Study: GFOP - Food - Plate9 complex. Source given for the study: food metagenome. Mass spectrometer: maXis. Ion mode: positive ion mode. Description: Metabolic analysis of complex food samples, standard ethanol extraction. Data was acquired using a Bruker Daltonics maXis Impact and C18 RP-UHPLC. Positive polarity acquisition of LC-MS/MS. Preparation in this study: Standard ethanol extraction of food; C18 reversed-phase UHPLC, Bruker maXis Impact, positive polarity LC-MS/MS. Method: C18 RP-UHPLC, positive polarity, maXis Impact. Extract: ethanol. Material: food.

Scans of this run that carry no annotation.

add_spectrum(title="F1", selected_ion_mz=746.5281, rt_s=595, peak_list={
    99.0803: 56,
    117.0901: 128,
    175.1314: 68,
    184.0727: 999,
    263.2367: 48,
    389.2527: 94,
    447.2892: 105,
    505.3339: 60,
    563.3763: 88,
    601.5075: 42,
    602.5210: 87,
    603.5345: 592,
    604.5360: 245,
    605.5497: 100,
    621.4222: 91,
    679.4621: 53,
    737.4890: 46,
    744.5824: 40
})

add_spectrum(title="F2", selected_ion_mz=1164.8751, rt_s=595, peak_list={
    146.9811: 93,
    184.0730: 999,
    185.0766: 59,
    577.5168: 52,
    599.5040: 70,
    723.4946: 196,
    724.4955: 74,
    749.5152: 59,
    760.5874: 390,
    761.5859: 138,
    762.5895: 46,
    782.5681: 807,
    783.5715: 338,
    784.5747: 90,
    786.5983: 163,
    787.6064: 79,
    808.5817: 219,
    809.5858: 116
})

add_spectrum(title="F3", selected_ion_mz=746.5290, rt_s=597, peak_list={
    95.0848: 40,
    115.0754: 95,
    117.0907: 60,
    157.1200: 46,
    175.1319: 53,
    184.0734: 999,
    185.0781: 73,
    265.2540: 43,
    308.2952: 46,
    389.2545: 84,
    447.2922: 99,
    503.3167: 45,
    505.3258: 45,
    563.3812: 95,
    602.5175: 77,
    603.5327: 932,
    604.5408: 287,
    605.5430: 50,
    744.5730: 52
})

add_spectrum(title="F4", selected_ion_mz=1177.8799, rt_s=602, peak_list={
    146.9804: 134,
    184.0735: 999,
    185.0754: 79,
    504.3502: 45,
    577.5154: 42,
    599.4996: 73,
    625.5176: 57,
    723.4960: 124,
    724.4975: 54,
    749.5137: 157,
    750.5145: 71,
    760.5885: 261,
    761.5873: 106,
    782.5664: 567,
    783.5727: 231,
    784.5746: 106,
    786.6029: 320,
    787.6075: 140,
    788.6116: 63,
    808.5825: 567,
    809.5844: 263,
    810.5908: 75
})

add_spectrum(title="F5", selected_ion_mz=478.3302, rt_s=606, peak_list={
    478.3276: 999
})

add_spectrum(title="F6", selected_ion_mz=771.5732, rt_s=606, peak_list={
    117.0908: 53,
    146.9819: 85,
    184.0729: 999,
    185.0783: 56,
    341.3062: 240,
    627.5358: 135,
    628.5429: 48,
    629.5498: 709,
    630.5521: 256,
    631.5544: 59,
    723.4941: 54,
    760.5835: 109
})

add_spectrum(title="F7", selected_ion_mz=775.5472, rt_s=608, peak_list={
    99.0789: 54,
    115.0754: 46,
    117.0888: 58,
    146.9816: 162,
    175.1361: 44,
    184.0716: 999,
    185.0754: 84,
    198.0870: 73,
    233.1720: 40,
    387.2897: 327,
    388.2978: 63,
    389.2519: 98,
    392.2942: 49,
    447.2935: 69,
    505.3364: 127,
    563.3770: 68,
    577.5150: 96,
    599.5112: 104,
    600.4984: 44,
    621.4189: 90,
    630.5494: 70,
    631.5582: 96,
    679.4640: 52,
    723.4927: 50,
    724.5041: 63,
    760.5842: 53,
    761.5878: 47,
    772.5755: 50
})

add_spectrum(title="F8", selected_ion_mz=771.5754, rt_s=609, peak_list={
    117.0903: 50,
    146.9824: 109,
    175.1338: 54,
    184.0725: 999,
    185.0755: 86,
    198.0895: 53,
    332.2954: 50,
    341.3063: 226,
    577.5239: 59,
    599.5024: 82,
    627.5328: 165,
    628.5386: 69,
    629.5494: 701,
    630.5546: 259,
    631.5547: 91,
    723.4985: 91,
    760.5829: 112,
    761.5904: 58
})

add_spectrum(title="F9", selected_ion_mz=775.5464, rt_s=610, peak_list={
    117.0902: 46,
    146.9810: 182,
    175.1317: 46,
    184.0732: 999,
    185.0752: 81,
    198.0892: 127,
    294.3152: 45,
    341.3012: 42,
    342.3062: 43,
    387.2895: 436,
    388.2887: 77,
    392.2945: 41,
    447.2862: 84,
    505.3426: 50,
    563.3784: 47,
    577.5199: 57,
    599.5001: 106,
    630.5609: 51,
    631.5665: 61,
    639.5685: 54,
    723.5021: 62,
    760.5870: 84,
    761.5873: 61,
    762.6003: 41
})

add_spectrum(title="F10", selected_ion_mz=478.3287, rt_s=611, peak_list={
    184.0760: 401,
    478.3293: 999
})

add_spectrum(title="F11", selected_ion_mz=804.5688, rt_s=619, peak_list={
    86.0961: 77,
    117.0905: 40,
    146.9815: 999,
    164.9911: 74,
    184.0728: 707,
    265.2507: 61,
    467.2557: 68,
    504.3477: 164,
    505.3409: 81,
    563.3737: 41,
    603.5364: 468,
    604.5375: 143,
    625.5173: 778,
    626.5225: 243,
    749.5111: 966,
    750.5163: 275
})

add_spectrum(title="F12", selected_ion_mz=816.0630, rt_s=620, peak_list={
    184.0729: 999,
    185.0759: 107,
    504.3449: 186,
    603.5385: 45,
    812.6055: 110,
    813.6131: 48,
    814.5627: 40,
    816.0653: 667
})

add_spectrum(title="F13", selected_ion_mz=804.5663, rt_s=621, peak_list={
    86.0958: 77,
    146.9810: 999,
    164.9923: 84,
    184.0734: 608,
    265.2530: 69,
    467.2532: 59,
    478.3309: 40,
    504.3453: 166,
    505.3477: 61,
    526.3248: 44,
    603.5344: 435,
    604.5394: 137,
    625.5174: 778,
    626.5225: 211,
    749.5101: 815,
    750.5133: 258
})

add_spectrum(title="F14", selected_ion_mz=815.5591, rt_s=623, peak_list={
    184.0732: 999,
    185.0764: 131,
    186.0772: 46,
    504.3459: 132,
    505.3488: 46,
    812.6084: 104,
    815.5546: 236
})

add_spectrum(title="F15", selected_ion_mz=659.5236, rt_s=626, peak_list={
    247.2004: 32,
    355.2783: 63,
    356.2868: 32,
    437.3684: 35,
    459.3534: 41,
    521.4557: 74,
    522.4550: 54,
    543.4462: 40,
    544.4351: 36,
    657.3685: 36,
    659.5245: 999
})

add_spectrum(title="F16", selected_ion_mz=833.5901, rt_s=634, peak_list={
    115.0736: 57,
    117.0912: 148,
    146.9815: 90,
    157.1024: 74,
    175.1322: 139,
    184.0732: 999,
    186.1264: 48,
    206.1398: 46,
    233.1681: 78,
    331.2116: 51,
    389.2484: 70,
    447.2875: 147,
    504.3440: 47,
    505.3308: 142,
    563.3759: 151,
    577.5178: 119,
    621.4171: 76,
    627.5320: 48,
    649.5246: 98,
    679.4569: 153,
    737.4977: 63,
    773.5128: 113,
    774.5187: 57,
    775.5238: 49,
    795.5546: 65,
    830.0635: 68,
    830.5656: 94,
    833.5872: 59
})

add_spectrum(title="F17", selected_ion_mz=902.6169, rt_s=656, peak_list={
    99.0805: 27,
    117.0864: 59,
    157.1033: 36,
    175.1320: 37,
    184.0726: 23,
    186.1223: 60,
    313.1989: 32,
    389.2458: 32,
    447.3007: 60,
    505.3355: 39,
    563.3764: 45,
    603.5244: 42,
    619.4012: 24,
    621.4219: 34,
    679.4550: 62,
    737.5072: 43,
    738.5057: 27,
    900.6414: 37,
    902.6232: 999
})

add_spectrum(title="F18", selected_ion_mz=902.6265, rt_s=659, peak_list={
    117.0902: 33,
    157.1250: 28,
    175.1344: 23,
    186.1210: 32,
    215.1508: 25,
    305.9766: 34,
    331.2078: 24,
    389.2519: 40,
    447.2897: 44,
    505.3359: 42,
    563.3834: 33,
    621.4152: 65,
    679.4575: 38,
    737.5045: 45,
    795.5417: 23,
    796.5460: 21,
    853.5950: 30,
    902.6212: 999
})

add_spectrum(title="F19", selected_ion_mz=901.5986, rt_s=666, peak_list={
    87.0424: 85,
    99.0797: 34,
    157.1210: 63,
    200.1232: 74,
    203.1257: 37,
    235.1590: 35,
    417.2452: 43,
    475.2889: 42,
    533.3300: 103,
    591.3824: 52,
    649.4164: 58,
    707.4578: 60,
    765.4951: 55,
    823.5450: 60,
    856.0932: 35,
    881.5795: 43,
    899.1207: 64,
    899.6252: 103,
    901.5975: 999
})

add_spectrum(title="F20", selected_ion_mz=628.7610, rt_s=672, peak_list={
    351.2238: 46,
    389.2505: 69,
    447.2913: 87,
    467.3106: 72,
    505.3394: 46,
    621.4103: 52,
    628.7568: 999
})

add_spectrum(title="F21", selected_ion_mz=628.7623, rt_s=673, peak_list={
    505.3437: 65,
    621.4222: 72,
    628.7571: 999
})

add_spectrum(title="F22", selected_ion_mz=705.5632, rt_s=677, peak_list={
    95.0852: 56,
    155.0682: 57,
    184.0747: 76,
    239.2396: 101,
    355.2867: 103,
    407.3196: 83,
    409.3326: 65,
    449.3219: 206,
    450.3246: 46,
    551.5026: 242,
    552.5118: 124,
    553.5125: 71,
    563.5377: 84,
    573.4846: 124,
    574.4874: 55,
    601.5110: 52,
    602.5187: 54,
    702.5778: 58,
    703.5461: 102,
    705.5651: 999
})

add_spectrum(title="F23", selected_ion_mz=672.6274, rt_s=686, peak_list={
    669.4113: 50,
    672.6277: 999
})

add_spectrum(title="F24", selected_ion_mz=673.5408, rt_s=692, peak_list={
    369.2975: 107,
    370.3040: 49,
    391.2828: 61,
    409.3382: 49,
    563.5001: 100,
    585.4971: 65,
    670.4344: 52,
    673.5381: 999
})

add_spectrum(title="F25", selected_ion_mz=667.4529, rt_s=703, peak_list={
    369.3026: 66,
    438.2871: 52,
    667.4527: 999
})

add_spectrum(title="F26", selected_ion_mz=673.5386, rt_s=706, peak_list={
    369.3019: 68,
    409.3306: 107,
    563.5051: 59,
    564.5035: 65,
    585.4918: 55,
    670.4493: 44,
    673.5394: 999
})

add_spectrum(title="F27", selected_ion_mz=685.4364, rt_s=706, peak_list={
    685.4367: 999,
    685.5350: 21
})

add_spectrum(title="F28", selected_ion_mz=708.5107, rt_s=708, peak_list={
    439.2038: 90,
    495.2690: 755,
    496.2705: 198,
    497.2731: 48,
    551.3295: 865,
    552.3329: 405,
    553.3369: 62,
    607.3912: 999,
    608.3952: 432,
    609.4009: 80,
    663.4545: 933,
    664.4570: 524,
    665.4654: 133,
    708.5092: 48
})

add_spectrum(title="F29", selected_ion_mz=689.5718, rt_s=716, peak_list={
    411.3470: 80,
    467.4111: 48,
    517.4182: 50,
    686.1143: 70,
    686.4429: 422,
    686.7953: 493,
    687.1293: 624,
    687.4678: 343,
    687.8030: 215,
    689.5724: 999
})

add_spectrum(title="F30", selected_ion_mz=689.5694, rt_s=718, peak_list={
    155.1437: 47,
    411.3491: 131,
    412.3466: 45,
    433.3295: 105,
    439.3760: 67,
    467.4096: 96,
    495.4379: 47,
    517.4226: 79,
    686.1176: 195,
    686.4478: 357,
    686.8008: 704,
    687.1330: 745,
    687.4698: 486,
    687.8069: 185,
    689.5720: 999
})

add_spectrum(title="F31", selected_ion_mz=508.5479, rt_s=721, peak_list={
    256.2617: 76,
    270.3175: 19,
    284.2924: 49,
    285.2961: 17,
    508.5508: 999
})

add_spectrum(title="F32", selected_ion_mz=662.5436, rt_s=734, peak_list={
    211.2051: 146,
    383.3182: 319,
    411.3417: 194,
    412.3542: 175,
    433.3318: 165,
    439.3830: 167,
    489.3886: 171,
    495.4416: 183,
    662.5392: 999
})

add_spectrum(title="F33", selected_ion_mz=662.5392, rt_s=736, peak_list={
    383.3145: 332,
    405.2959: 103,
    411.3535: 170,
    523.4680: 280,
    662.5435: 999
})

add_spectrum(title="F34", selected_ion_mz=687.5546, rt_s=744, peak_list={
    99.0805: 42,
    383.3159: 132,
    384.3208: 106,
    405.3005: 71,
    411.3434: 85,
    437.3649: 85,
    459.3477: 64,
    549.4854: 72,
    571.4653: 54,
    579.5480: 50,
    685.4391: 43,
    687.5566: 999
})

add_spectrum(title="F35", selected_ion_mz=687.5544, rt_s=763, peak_list={
    409.3314: 78,
    685.4329: 104,
    687.5563: 999
})

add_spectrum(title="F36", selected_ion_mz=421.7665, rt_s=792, peak_list={
    86.0964: 656,
    124.9981: 602,
    130.9945: 222,
    157.0130: 267,
    163.0152: 999,
    167.0340: 238,
    169.0158: 237,
    171.0317: 273,
    174.9897: 373,
    181.0252: 423,
    183.0312: 219,
    184.0746: 917,
    185.0113: 251,
    189.0052: 580,
    191.0002: 293,
    199.0153: 297,
    203.0223: 316,
    205.0236: 260,
    271.9844: 354,
    331.2159: 261,
    333.1497: 334,
    334.1737: 368,
    335.1655: 965,
    337.1682: 347,
    339.2222: 423,
    351.1649: 244,
    352.1813: 215,
    353.1771: 366
})

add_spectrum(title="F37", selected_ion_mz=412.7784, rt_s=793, peak_list={
    86.0957: 93,
    124.9992: 99,
    163.0142: 113,
    184.0756: 66,
    319.1950: 156,
    337.2052: 999,
    338.2065: 198,
    339.2192: 180,
    341.2352: 61,
    355.2178: 141,
    357.2297: 70,
    359.2486: 113
})

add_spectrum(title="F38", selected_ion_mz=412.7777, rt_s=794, peak_list={
    86.0944: 75,
    124.9987: 90,
    163.0151: 154,
    180.9559: 42,
    184.0720: 73,
    190.9622: 41,
    228.9785: 56,
    319.1949: 163,
    320.1999: 49,
    337.2046: 999,
    338.2071: 208,
    339.2179: 187,
    341.2349: 80,
    355.2146: 202,
    357.2299: 66,
    359.2471: 132
})
